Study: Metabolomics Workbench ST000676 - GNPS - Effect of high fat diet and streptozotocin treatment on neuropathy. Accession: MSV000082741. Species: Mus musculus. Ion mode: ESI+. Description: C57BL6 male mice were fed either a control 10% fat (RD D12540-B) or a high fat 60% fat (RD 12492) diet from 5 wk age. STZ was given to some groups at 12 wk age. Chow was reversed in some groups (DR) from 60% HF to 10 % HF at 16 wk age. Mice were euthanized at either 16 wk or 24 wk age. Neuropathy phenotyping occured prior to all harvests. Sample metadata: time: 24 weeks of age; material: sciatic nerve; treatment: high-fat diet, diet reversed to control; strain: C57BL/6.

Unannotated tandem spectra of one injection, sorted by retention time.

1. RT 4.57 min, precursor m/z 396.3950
big peaks (30-100%): 59.063 396.392
mid-size peaks (5-30%): 338.342
small peaks (0-5%): 379.339

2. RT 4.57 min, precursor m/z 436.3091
big peaks (30-100%): 149.022 376.287 391.284 419.161 436.308
mid-size peaks (5-30%): 167.031 279.157 374.274 419.315
small peaks (0-5%): 261.141 377.135

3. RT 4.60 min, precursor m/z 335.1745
big peaks (30-100%): 335.177
mid-size peaks (5-30%): 149.021 159.085 213.169 215.141 223.056 243.173 271.206 279.111 283.152
small peaks (0-5%): 57.075 164.087 193.047 205.041 256.177 256.964 256.977 318.184

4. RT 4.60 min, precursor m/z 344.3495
big peaks (30-100%): 327.079 344.351
mid-size peaks (5-30%): 174.994 327.005
small peaks (0-5%): 98.984 215.028 250.994 251.046 327.196

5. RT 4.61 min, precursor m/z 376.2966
big peaks (30-100%): 341.310 376.294
mid-size peaks (5-30%): 256.971 341.221 341.253 359.314 359.344
small peaks (0-5%): 109.095 121.106 137.134 267.285 316.150 341.279 359.254

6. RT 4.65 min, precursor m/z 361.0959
big peaks (30-100%): 301.144 361.096
mid-size peaks (5-30%): 223.051 279.114 305.032
small peaks (0-5%): 57.074 91.057 129.011 131.092 147.018 159.020 159.081 163.080 164.078 187.028 193.041 205.042 215.141 229.000 240.984 249.070 287.024 301.065 302.143 302.917 305.137 343.081

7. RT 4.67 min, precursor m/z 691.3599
big peaks (30-100%): 413.266 691.360
mid-size peaks (5-30%): 71.062 301.142 576.504

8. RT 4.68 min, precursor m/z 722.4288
big peaks (30-100%): 621.309 722.425
mid-size peaks (5-30%): 102.129
small peaks (0-5%): 509.185 565.249

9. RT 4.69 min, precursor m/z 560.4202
big peaks (30-100%): 560.424
mid-size peaks (5-30%): 88.111 501.322
small peaks (0-5%): 88.124 169.120 558.633

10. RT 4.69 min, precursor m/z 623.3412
big peaks (30-100%): 510.190 511.192 567.255
mid-size peaks (5-30%): 223.052 224.056 225.057 271.208 272.210 273.212 279.114 280.119 281.122 335.177 336.181 337.186 398.062 434.157 435.161 453.125 454.126 455.129 509.186 566.252

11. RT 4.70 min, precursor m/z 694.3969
big peaks (30-100%): 694.397
mid-size peaks (5-30%): 74.098 621.305
small peaks (0-5%): 453.120 509.183 565.244 579.536 622.314

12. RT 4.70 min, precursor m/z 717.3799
big peaks (30-100%): 717.382
mid-size peaks (5-30%): 97.078 184.074 644.296
small peaks (0-5%): 576.430 602.512 622.306 659.252 659.288 699.505 700.486 700.530

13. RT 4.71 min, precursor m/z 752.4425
big peaks (30-100%): 132.139 752.437
small peaks (0-5%): 132.115

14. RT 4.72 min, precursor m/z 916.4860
big peaks (30-100%): 621.308 638.336
mid-size peaks (5-30%): 565.248 916.487
small peaks (0-5%): 509.183

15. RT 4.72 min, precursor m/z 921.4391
big peaks (30-100%): 643.290 921.444
mid-size peaks (5-30%): 301.141

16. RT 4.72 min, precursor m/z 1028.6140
big peaks (30-100%): 621.309 638.334
mid-size peaks (5-30%): 565.241 1028.602

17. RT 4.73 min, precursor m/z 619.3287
big peaks (30-100%): 431.137 509.183

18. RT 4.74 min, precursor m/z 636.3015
big peaks (30-100%): 621.312
mid-size peaks (5-30%): 453.112 509.171 509.193 509.218 565.227 619.303
small peaks (0-5%): 621.362

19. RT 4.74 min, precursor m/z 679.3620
big peaks (30-100%): 679.361
mid-size peaks (5-30%): 59.064 621.309
small peaks (0-5%): 509.188 565.249 677.199

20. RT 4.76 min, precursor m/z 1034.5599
big peaks (30-100%): 644.295 1034.567
mid-size peaks (5-30%): 413.267 414.270 643.289

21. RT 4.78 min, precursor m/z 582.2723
big peaks (30-100%): 565.244
mid-size peaks (5-30%): 413.325 431.337 509.184 565.409 582.272
small peaks (0-5%): 223.052 335.179 453.121

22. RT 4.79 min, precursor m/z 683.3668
big peaks (30-100%): 623.315
mid-size peaks (5-30%): 510.188 511.190 566.247 567.252 622.311 683.375
small peaks (0-5%): 621.310

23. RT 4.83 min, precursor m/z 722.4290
big peaks (30-100%): 722.427
mid-size peaks (5-30%): 102.128 621.310
small peaks (0-5%): 509.183 565.249

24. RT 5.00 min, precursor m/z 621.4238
big peaks (30-100%): 509.182 565.246
mid-size peaks (5-30%): 223.052 271.204 279.114 335.175 397.055 433.150 453.120 621.428
small peaks (0-5%): 215.143

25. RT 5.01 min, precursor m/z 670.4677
big peaks (30-100%): 670.465
mid-size peaks (5-30%): 385.291 519.364 625.405 653.452
small peaks (0-5%): 105.070 119.084 239.239 490.443 501.346 505.347 505.365 652.507 668.329

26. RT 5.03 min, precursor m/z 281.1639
big peaks (30-100%): 149.023 150.026 151.029
mid-size peaks (5-30%): 206.088 207.091 281.166

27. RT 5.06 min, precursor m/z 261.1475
big peaks (30-100%): 98.975 99.978 141.005 159.000 159.030 160.031 201.063
mid-size peaks (5-30%): 59.061 83.002 137.114 139.997 140.008 144.919 160.001 244.152

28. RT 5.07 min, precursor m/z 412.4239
big peaks (30-100%): 412.426
mid-size peaks (5-30%): 59.064 338.333 395.377 395.388 395.402
small peaks (0-5%): 69.070 88.113 131.084 297.268 301.137 345.329 354.370 377.341 395.106 395.359

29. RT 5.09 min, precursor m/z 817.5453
big peaks (30-100%): 688.395 817.544
mid-size peaks (5-30%): 163.112 219.174 576.267 632.334 744.457 800.523
small peaks (0-5%): 364.187 470.232 526.290

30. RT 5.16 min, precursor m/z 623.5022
big peaks (30-100%): 623.499
mid-size peaks (5-30%): 606.315 606.421
small peaks (0-5%): 119.084 120.088 133.102 223.049 313.262 438.127 472.341 493.189 494.174 494.188 494.205 510.191 511.174 511.201 549.245 550.238 550.255 567.248 567.269 605.308 621.492

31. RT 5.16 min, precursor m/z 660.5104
big peaks (30-100%): 184.071 643.431 660.505
small peaks (0-5%): 270.314 509.350 643.359

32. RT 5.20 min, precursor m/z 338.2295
big peaks (30-100%): 59.063
mid-size peaks (5-30%): 60.066 60.084 83.089 123.117 149.022 279.162 296.204 303.304 321.314
small peaks (0-5%): 280.109

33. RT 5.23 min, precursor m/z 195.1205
big peaks (30-100%): 98.975 195.123
mid-size peaks (5-30%): 88.109 112.964 116.965 133.087 135.044 136.050 153.081 166.148 167.065 177.102 178.107

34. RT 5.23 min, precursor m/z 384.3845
big peaks (30-100%): 384.387
mid-size peaks (5-30%): 367.361
small peaks (0-5%): 57.072 62.062 71.087 112.112 256.276 288.936 302.146 310.313 366.324 366.371 367.262 367.315

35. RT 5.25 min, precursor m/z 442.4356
big peaks (30-100%): 59.062 442.435
mid-size peaks (5-30%): 375.361 407.384 425.308 425.372 425.401
small peaks (0-5%): 88.114 102.127 109.104 153.164 155.064 257.091 267.261 281.180 383.330 424.370 425.350 425.431

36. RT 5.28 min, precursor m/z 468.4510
big peaks (30-100%): 59.062 468.453
mid-size peaks (5-30%): 89.059 177.109 283.180 433.406 433.447 450.438 451.346 451.356 451.404 451.432
small peaks (0-5%): 88.116 133.086 451.451

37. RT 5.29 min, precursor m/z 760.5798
big peaks (30-100%): 575.502 760.578
mid-size peaks (5-30%): 184.072

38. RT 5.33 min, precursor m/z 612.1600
big peaks (30-100%): 223.062 281.051 297.084 355.069 612.153
mid-size peaks (5-30%): 185.070 186.075 207.033 266.997 299.059 371.102 373.090 487.056 594.434 595.127 595.159 595.310 595.337
small peaks (0-5%): 268.977 296.144

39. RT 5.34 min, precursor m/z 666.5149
big peaks (30-100%): 608.463 621.339
mid-size peaks (5-30%): 666.518
small peaks (0-5%): 184.073 590.458

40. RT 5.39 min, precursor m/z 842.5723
big peaks (30-100%): 842.576
small peaks (0-5%): 59.063 184.073 340.300 389.310 565.557 653.537 657.571 657.581 659.502 700.513 723.541 724.536 727.599 728.581 728.612 782.486 784.568 808.566 824.689 825.544 839.911

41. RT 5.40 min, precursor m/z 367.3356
big peaks (30-100%): 88.113 89.116 367.337
mid-size peaks (5-30%): 322.313
small peaks (0-5%): 88.077

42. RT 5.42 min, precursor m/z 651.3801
big peaks (30-100%): 595.319 651.383
mid-size peaks (5-30%): 159.080 215.143 253.120 271.208 539.254 595.295
small peaks (0-5%): 57.073 107.053 121.101 163.112 175.019 187.150 219.167 231.072 231.083 251.107 287.137 307.169 309.191 365.243 445.194 483.202 521.401 539.277 595.264

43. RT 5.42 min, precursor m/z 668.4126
big peaks (30-100%): 651.380
mid-size peaks (5-30%): 159.082 215.147 253.120 539.240 595.316 610.470 623.345 668.405
small peaks (0-5%): 361.266 609.431 623.320

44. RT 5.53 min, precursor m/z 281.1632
big peaks (30-100%): 149.023 150.026 151.028
mid-size peaks (5-30%): 206.090 207.092 281.164
small peaks (0-5%): 122.033

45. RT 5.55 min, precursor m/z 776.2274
big peaks (30-100%): 776.235
mid-size peaks (5-30%): 184.074 281.051 341.012 355.069 371.098 429.085 445.124 503.109 519.131 741.195
small peaks (0-5%): 207.025 223.063 266.998 297.086 371.123 389.140 415.054 429.102 498.419 519.153 571.484 591.534 591.554 593.453 717.431 741.213 773.746

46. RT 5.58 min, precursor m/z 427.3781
big peaks (30-100%): 185.115 427.375
mid-size peaks (5-30%): 59.063 139.112 315.246 410.414
small peaks (0-5%): 57.074 121.102 315.263 410.366 410.383

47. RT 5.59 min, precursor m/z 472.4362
big peaks (30-100%): 472.437
mid-size peaks (5-30%): 395.349 413.266 437.387 437.405 455.344 455.398 455.417
small peaks (0-5%): 88.115 174.151 339.331 414.273 419.381 455.290

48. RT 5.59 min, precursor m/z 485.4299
big peaks (30-100%): 485.429
mid-size peaks (5-30%): 59.062 483.877
small peaks (0-5%): 153.096 301.125 468.232

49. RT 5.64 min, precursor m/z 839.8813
big peaks (30-100%): 449.354 579.532 781.565
mid-size peaks (5-30%): 184.079 219.171 413.259 413.273 496.395 577.545 578.500 654.519 654.555 656.576 698.498 766.480 779.527 781.615 805.542 821.615 822.556

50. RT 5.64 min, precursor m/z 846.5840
big peaks (30-100%): 846.591
mid-size peaks (5-30%): 551.327 568.352 661.611
small peaks (0-5%): 59.064 184.074 495.272 661.638 788.601 788.629 843.887

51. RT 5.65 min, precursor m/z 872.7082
big peaks (30-100%): 612.541 872.700
mid-size peaks (5-30%): 88.114 184.074 611.542 687.625 806.508
small peaks (0-5%): 89.072 219.174
